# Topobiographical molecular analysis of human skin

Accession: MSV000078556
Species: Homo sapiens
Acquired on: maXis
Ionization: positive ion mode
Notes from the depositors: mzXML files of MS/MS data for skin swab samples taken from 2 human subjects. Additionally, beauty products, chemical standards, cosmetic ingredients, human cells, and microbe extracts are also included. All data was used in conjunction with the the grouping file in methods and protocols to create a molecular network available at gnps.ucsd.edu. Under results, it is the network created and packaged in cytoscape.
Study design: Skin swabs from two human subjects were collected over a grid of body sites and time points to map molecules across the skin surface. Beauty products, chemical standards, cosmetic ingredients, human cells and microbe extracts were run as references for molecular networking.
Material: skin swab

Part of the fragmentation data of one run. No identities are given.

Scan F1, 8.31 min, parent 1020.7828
115.113	5
173.150	6
201.094	5
249.201	5
289.236	10
347.278	7
350.093	5
378.320	5
443.292	5
480.319	5
586.342	5
599.399	5
789.495	5
1003.706	7
1003.763	6
1017.760	6
1018.737	5
1020.781	100

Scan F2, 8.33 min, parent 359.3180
105.034	24
106.037	5
117.087	5
126.967	5
145.109	6
163.076	100
163.116	5
164.079	20
165.083	6
167.148	5
185.080	5
197.194	5
238.984	5
241.217	60
242.215	7
270.247	5
294.288	6
345.291	5

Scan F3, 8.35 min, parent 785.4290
227.158	7
233.192	12
283.103	7
329.225	7
365.135	93
366.137	25
370.085	9
388.302	13
419.312	12
443.276	76
444.282	20
686.541	33
687.539	13
689.544	12
691.495	100
692.111	11
692.498	29
781.598	11

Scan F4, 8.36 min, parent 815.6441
118.085	4
151.137	4
165.126	4
241.218	5
339.163	4
398.330	4
399.100	3
415.359	5
416.360	3
419.312	100
419.418	3
420.317	36
421.318	13
470.305	4
478.334	4
479.330	4
517.401	3
735.529	9

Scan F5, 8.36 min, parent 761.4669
163.075	11
249.114	11
254.227	11
279.228	10
283.256	10
337.112	15
359.064	10
365.136	100
366.142	23
419.316	55
420.318	20
421.308	10
443.282	26
503.283	11
513.428	10
579.347	10
757.549	12
758.466	16

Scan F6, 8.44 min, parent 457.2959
117.052	3
123.069	4
153.086	4
187.149	3
205.073	3
205.192	3
213.161	3
232.179	3
233.146	3
259.245	3
282.260	3
413.245	5
441.375	5
454.507	3
455.183	7
455.245	4
455.335	8
457.291	100

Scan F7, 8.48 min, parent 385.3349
101.095	4
121.101	4
129.055	4
145.120	8
147.063	4
151.144	4
163.134	8
195.011	4
205.196	11
206.200	5
223.166	4
223.207	6
252.872	5
267.232	100
268.232	16
295.257	6
383.270	4
383.327	4

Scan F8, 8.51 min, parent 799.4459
107.081	4
119.042	4
131.086	4
243.152	4
265.273	4
285.019	4
345.214	4
365.135	100
366.137	34
367.145	9
374.232	4
433.318	5
457.215	4
457.291	66
458.294	16
513.279	4
781.556	4
797.576	5

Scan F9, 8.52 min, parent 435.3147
105.035	11
149.059	30
150.066	9
156.988	9
159.113	9
167.181	13
198.094	9
255.230	15
269.249	67
270.248	36
283.263	25
355.210	22
381.296	10
391.241	12
393.290	9
395.312	18
416.335	9
433.328	100

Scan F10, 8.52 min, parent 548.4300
115.111	13
117.091	12
173.152	12
214.153	18
231.197	10
269.717	12
277.211	14
295.223	13
298.739	10
301.221	13
539.910	43
540.414	39
540.922	11
542.390	25
542.889	13
543.392	10
545.373	8
548.425	100

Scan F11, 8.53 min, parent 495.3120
107.084	3
109.101	4
124.085	2
127.111	6
128.116	4
149.060	3
151.111	3
166.090	3
191.145	3
192.147	3
195.095	4
209.151	16
210.159	4
227.162	10
339.237	3
355.258	9
356.262	5
495.307	100

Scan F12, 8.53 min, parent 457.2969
92.060	3
106.071	3
115.098	4
121.098	4
151.071	3
185.132	4
233.149	3
270.254	3
297.220	4
302.746	4
315.234	3
360.316	3
387.276	4
414.267	4
419.376	3
423.363	4
455.199	10
457.290	100

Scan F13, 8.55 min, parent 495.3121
105.048	4
109.062	4
123.079	4
133.103	4
149.060	8
177.094	4
191.147	3
195.101	3
209.156	6
270.270	3
283.173	4
290.169	4
355.264	4
453.401	4
492.359	4
493.304	6
493.377	4
495.307	100

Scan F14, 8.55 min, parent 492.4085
105.033	74
109.101	65
149.060	65
149.131	67
163.073	80
177.126	46
184.119	33
209.116	44
209.156	29
211.162	29
227.161	48
235.130	35
262.827	31
293.248	54
294.252	66
307.262	100
308.266	53
457.360	32

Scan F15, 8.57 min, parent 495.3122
93.074	6
105.034	7
109.100	7
113.093	5
123.118	5
127.109	10
137.126	5
141.108	6
149.131	6
177.136	6
192.145	6
239.144	6
399.288	6
480.397	7
493.308	12
493.339	14
493.372	9
495.306	100

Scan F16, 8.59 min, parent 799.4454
127.038	7
166.124	10
175.131	7
208.099	7
217.080	7
254.179	7
338.106	12
365.135	100
366.133	33
367.141	10
378.247	6
395.313	20
396.308	14
419.347	8
457.292	54
458.296	16
572.371	7
797.548	8

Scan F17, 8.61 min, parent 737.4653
167.071	6
172.987	4
232.740	4
233.067	4
262.050	5
279.238	4
337.105	4
365.136	100
366.138	38
394.651	4
395.312	64
396.316	28
397.316	5
435.830	4
462.366	4
681.511	4
734.508	5
734.615	5

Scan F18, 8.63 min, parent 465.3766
149.062	54
149.133	48
177.123	56
180.981	60
183.162	54
197.088	48
197.233	50
209.141	52
209.185	50
213.143	48
255.236	54
269.268	56
291.262	79
295.260	77
296.273	67
307.253	50
462.361	60
463.356	100

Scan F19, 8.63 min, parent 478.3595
105.034	26
135.116	6
149.059	61
150.062	9
163.076	8
211.099	11
233.216	8
281.245	27
282.250	11
283.248	8
295.262	100
296.266	15
297.273	6
381.335	6
397.328	36
398.328	13
459.323	9
475.378	8

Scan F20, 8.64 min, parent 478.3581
105.033	34
135.119	11
149.060	97
150.063	15
163.077	34
168.833	9
207.105	7
211.096	14
237.159	8
281.245	39
295.262	86
296.265	26
299.265	8
397.329	100
398.330	25
399.332	9
466.872	8
467.326	9

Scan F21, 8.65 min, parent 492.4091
109.098	26
127.115	47
149.062	90
179.142	34
209.153	100
210.157	28
211.099	38
227.164	99
245.227	31
246.233	25
263.236	31
307.263	42
308.267	32
397.321	47
413.302	53
451.349	49
469.364	28
477.282	50

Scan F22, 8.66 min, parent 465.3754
105.038	7
105.072	8
133.085	9
149.059	15
164.081	6
183.170	7
195.122	34
195.166	7
229.192	8
239.141	8
250.257	6
283.262	14
295.260	6
447.404	85
448.406	24
463.340	10
463.414	8
465.371	100

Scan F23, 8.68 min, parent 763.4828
133.100	6
135.084	6
243.931	6
269.278	6
295.231	6
300.236	6
365.137	89
366.137	33
367.144	8
381.763	6
421.328	100
422.330	48
423.336	11
435.768	6
502.351	6
623.575	6
761.526	7
763.489	6

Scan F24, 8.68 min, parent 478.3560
95.085	11
99.043	6
105.032	31
107.040	6
123.122	6
149.058	61
163.076	63
164.079	9
189.177	6
215.160	7
226.066	6
281.249	100
282.251	33
295.262	59
296.265	8
396.150	6
397.329	82
398.332	24

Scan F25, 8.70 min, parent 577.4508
115.112	6
117.091	19
117.117	6
173.152	18
231.196	12
233.174	10
269.716	16
301.212	9
560.499	11
568.847	8
568.932	48
569.437	47
569.938	18
570.445	6
571.405	28
571.913	18
575.411	9
577.447	100

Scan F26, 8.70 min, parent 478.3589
105.033	30
106.036	8
121.103	6
135.117	7
141.115	5
149.059	100
150.065	10
163.077	17
211.099	8
227.201	5
233.228	8
251.237	6
281.247	23
282.239	9
295.263	89
296.266	12
397.328	40
398.332	13

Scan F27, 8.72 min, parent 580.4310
115.112	25
173.154	13
174.162	9
175.130	12
231.194	14
289.237	9
298.741	9
328.264	9
568.935	36
569.437	39
569.939	32
570.430	9
571.411	17
571.913	20
577.443	58
577.946	100
578.450	50
580.428	79

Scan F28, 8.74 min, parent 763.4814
105.032	2
163.076	2
174.006	2
207.102	2
215.151	2
233.174	2
335.187	2
343.159	2
365.136	100
366.138	20
367.141	6
421.328	79
422.330	29
423.335	2
424.353	2
506.773	2
571.416	2
761.576	4

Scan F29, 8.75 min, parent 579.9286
115.112	7
117.093	9
173.152	20
175.132	11
227.201	6
231.196	10
233.175	10
298.735	8
330.739	8
568.938	27
569.434	19
569.932	13
571.412	14
571.911	11
572.913	7
577.447	71
577.948	64
579.921	100

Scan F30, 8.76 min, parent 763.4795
113.136	9
115.118	8
175.131	22
214.158	9
238.165	9
320.303	9
329.262	9
333.199	8
365.136	100
365.293	8
366.139	28
367.147	14
409.338	9
421.329	36
422.339	25
474.299	9
599.258	8
761.210	9

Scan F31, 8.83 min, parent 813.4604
165.085	1
217.189	1
223.128	1
243.089	1
245.848	1
318.178	1
329.178	1
337.100	2
365.135	100
366.138	20
367.144	4
368.135	2
471.306	40
472.311	16
473.309	3
501.349	1
516.329	1
811.573	1

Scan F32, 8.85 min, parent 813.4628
145.119	8
231.912	3
255.226	3
263.198	3
279.225	3
337.105	7
338.111	4
365.135	100
366.141	20
367.150	5
433.346	5
466.389	3
471.308	42
472.308	17
497.321	9
498.332	4
810.545	3
810.663	6

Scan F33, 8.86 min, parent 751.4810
98.030	3
107.966	3
228.032	3
233.186	3
243.100	3
265.134	3
269.244	3
347.204	4
359.301	4
365.136	100
366.138	36
367.142	4
409.328	82
410.333	20
411.335	4
577.927	4
605.461	3
748.632	4

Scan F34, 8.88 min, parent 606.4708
115.113	4
117.090	5
173.153	17
214.152	4
269.247	4
291.226	3
298.767	3
327.755	4
330.253	4
489.893	4
597.953	25
598.455	30
598.959	10
599.460	5
600.429	7
600.926	5
601.943	5
606.467	100

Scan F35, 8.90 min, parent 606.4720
115.110	12
117.090	8
135.119	4
173.152	19
233.174	7
269.717	11
298.742	7
327.760	5
365.143	4
459.433	4
597.953	31
598.450	27
598.957	10
599.465	4
600.427	11
600.936	6
604.452	4
606.468	100

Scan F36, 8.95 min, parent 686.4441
175.133	4
185.140	5
253.213	4
262.202	4
269.248	4
301.174	4
307.115	5
337.236	8
384.150	5
439.206	6
607.295	4
665.457	7
666.463	11
682.545	4
683.164	6
683.501	6
684.489	5
686.438	100

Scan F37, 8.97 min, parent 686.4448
221.127	3
248.164	3
311.237	3
319.748	3
328.068	3
329.076	3
331.720	3
384.137	3
384.175	3
386.147	3
397.774	3
401.224	3
437.097	3
441.213	7
591.012	3
665.460	10
666.460	9
686.438	100

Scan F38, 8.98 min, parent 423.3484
121.101	11
127.119	9
128.110	8
145.097	8
306.254	8
315.725	8
335.886	11
337.104	21
338.106	8
352.810	8
353.179	8
353.677	8
354.190	9
387.323	9
389.717	10
421.288	9
421.334	32
423.347	100

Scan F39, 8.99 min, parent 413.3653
89.056	4
111.077	5
123.133	4
125.101	4
135.119	5
137.121	4
140.118	4
163.135	14
177.094	4
205.207	4
233.228	11
251.236	9
281.243	4
295.263	100
296.267	23
297.272	7
397.251	5
398.735	4

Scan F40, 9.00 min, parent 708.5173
251.043	15
269.255	12
327.078	35
363.169	9
365.135	100
366.138	9
383.138	46
384.142	9
439.201	80
440.210	14
485.328	9
495.265	34
607.386	16
609.386	9
663.452	59
664.454	31
665.460	8
708.512	52

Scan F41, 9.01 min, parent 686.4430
107.086	9
157.120	9
214.155	7
235.155	7
272.195	7
378.235	8
389.286	6
433.232	7
440.210	9
497.269	8
497.310	7
498.285	10
609.398	7
665.460	15
666.449	11
666.499	12
683.491	9
686.437	100

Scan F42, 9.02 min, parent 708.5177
147.122	8
307.100	12
327.077	36
328.075	14
365.136	100
366.139	24
367.137	11
383.139	34
384.145	14
439.202	59
440.206	16
495.266	30
496.267	14
607.388	11
663.455	73
664.446	23
665.458	10
708.512	47

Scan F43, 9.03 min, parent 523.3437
117.093	4
121.092	4
125.094	4
135.112	4
155.148	4
163.083	4
171.138	4
177.086	4
243.112	4
254.281	4
283.277	4
287.253	4
367.165	4
508.421	5
513.577	4
521.225	4
521.424	6
523.339	100

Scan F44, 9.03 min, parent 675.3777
147.116	8
221.142	7
281.249	9
283.264	11
327.075	12
337.106	26
365.135	40
366.137	9
383.138	14
439.205	21
495.260	13
555.422	23
556.427	12
607.382	9
663.450	44
672.493	8
673.522	10
675.370	100

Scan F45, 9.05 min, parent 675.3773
220.070	6
265.103	7
281.248	14
283.257	8
327.072	10
337.103	35
365.136	53
383.137	18
439.218	19
483.353	8
527.377	9
555.417	23
558.429	7
572.405	8
589.432	8
607.386	8
663.456	28
675.368	100

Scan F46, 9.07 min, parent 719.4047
142.935	7
175.133	4
233.171	6
239.085	5
252.233	4
265.099	6
267.177	4
281.256	5
287.149	6
337.098	6
459.318	4
463.333	4
599.448	19
600.454	11
601.452	6
637.957	4
716.531	5
719.400	100

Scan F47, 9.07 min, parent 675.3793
173.158	11
214.155	12
243.934	11
281.254	12
283.268	14
337.104	36
365.133	100
411.372	11
430.286	11
439.208	11
555.423	21
556.426	14
571.423	11
656.466	11
663.450	36
672.487	13
673.462	13
675.370	94

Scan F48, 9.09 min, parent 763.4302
115.077	3
142.937	5
164.072	3
255.236	4
265.102	3
283.106	5
365.134	7
423.343	8
423.380	3
599.446	4
643.475	20
644.481	13
660.488	3
661.482	4
662.490	5
675.380	3
760.597	5
763.426	100

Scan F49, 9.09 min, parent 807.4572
121.101	3
140.085	3
141.113	3
193.047	4
201.151	3
227.210	5
227.246	3
353.151	3
599.453	5
643.474	5
687.501	39
688.507	15
706.503	4
707.505	5
719.405	4
741.594	4
805.524	5
807.450	100

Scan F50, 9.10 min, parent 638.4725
115.112	8
117.090	5
173.154	13
231.194	4
233.175	7
269.718	5
272.203	4
290.237	4
626.974	17
627.467	9
627.979	5
628.481	7
629.455	11
629.954	6
635.489	59
635.989	67
636.493	50
638.468	100

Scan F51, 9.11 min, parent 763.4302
142.941	4
239.081	6
243.121	4
255.223	5
283.116	3
283.260	3
327.140	4
345.000	3
350.231	3
365.137	3
419.305	3
643.474	28
644.478	14
645.481	4
662.486	3
663.488	3
760.924	3
763.424	100

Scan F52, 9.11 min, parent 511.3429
133.091	6
163.084	7
195.139	7
199.064	7
203.167	6
205.161	6
209.116	7
233.198	6
257.268	6
283.170	9
311.296	7
331.318	6
353.180	6
398.187	6
465.375	7
508.543	11
509.547	11
511.336	100

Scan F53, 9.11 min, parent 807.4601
119.083	3
163.113	4
287.152	3
383.124	4
397.200	3
419.317	3
499.374	3
639.455	3
687.499	24
688.503	14
689.512	5
690.492	3
703.500	3
705.499	3
707.519	4
803.568	3
805.628	3
807.451	100

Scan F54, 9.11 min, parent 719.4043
97.062	6
115.116	5
195.072	14
235.136	6
239.090	6
239.123	6
265.104	6
272.958	6
313.271	6
337.199	6
382.124	6
445.325	7
554.437	6
599.449	40
600.320	6
600.452	19
716.523	12
719.400	100

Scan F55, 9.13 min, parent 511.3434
105.070	10
153.082	9
211.131	10
236.234	9
239.234	9
242.180	9
264.267	14
268.274	9
310.287	10
374.390	9
423.344	62
424.351	13
425.358	13
479.479	9
491.459	9
508.540	16
509.548	44
511.340	100

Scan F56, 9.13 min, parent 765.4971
199.117	2
244.105	2
287.155	3
365.135	100
366.138	19
367.143	5
423.344	62
424.348	13
425.343	6
426.358	3
522.179	3
623.823	2
643.465	5
644.492	3
761.517	2
762.626	2
763.426	19
763.508	4

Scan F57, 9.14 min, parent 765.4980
115.107	3
243.100	2
284.258	4
287.354	3
310.967	2
365.135	100
366.140	33
367.147	7
395.363	4
423.344	74
424.347	20
425.357	3
426.340	3
531.898	3
643.481	10
644.476	3
763.427	17
763.537	5

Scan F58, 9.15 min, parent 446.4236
145.123	7
150.012	7
163.133	8
177.086	9
265.261	7
266.255	7
283.344	9
301.243	7
308.810	8
309.278	100
309.846	7
310.279	33
311.289	10
312.296	10
331.256	7
427.378	9
443.341	11
444.407	7

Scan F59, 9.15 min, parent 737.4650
227.194	10
255.229	15
269.715	10
283.260	9
284.215	9
307.223	9
313.161	9
325.276	13
337.105	44
423.347	100
424.348	19
433.318	10
611.469	9
656.531	10
661.477	15
734.497	9
735.088	10
735.402	20

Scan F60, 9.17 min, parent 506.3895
105.029	23
108.086	19
149.065	21
150.063	17
163.075	100
186.180	19
234.006	19
235.215	19
236.238	18
250.254	31
256.266	22
309.279	71
310.277	31
313.148	19
323.291	44
324.287	21
394.359	21
461.101	18
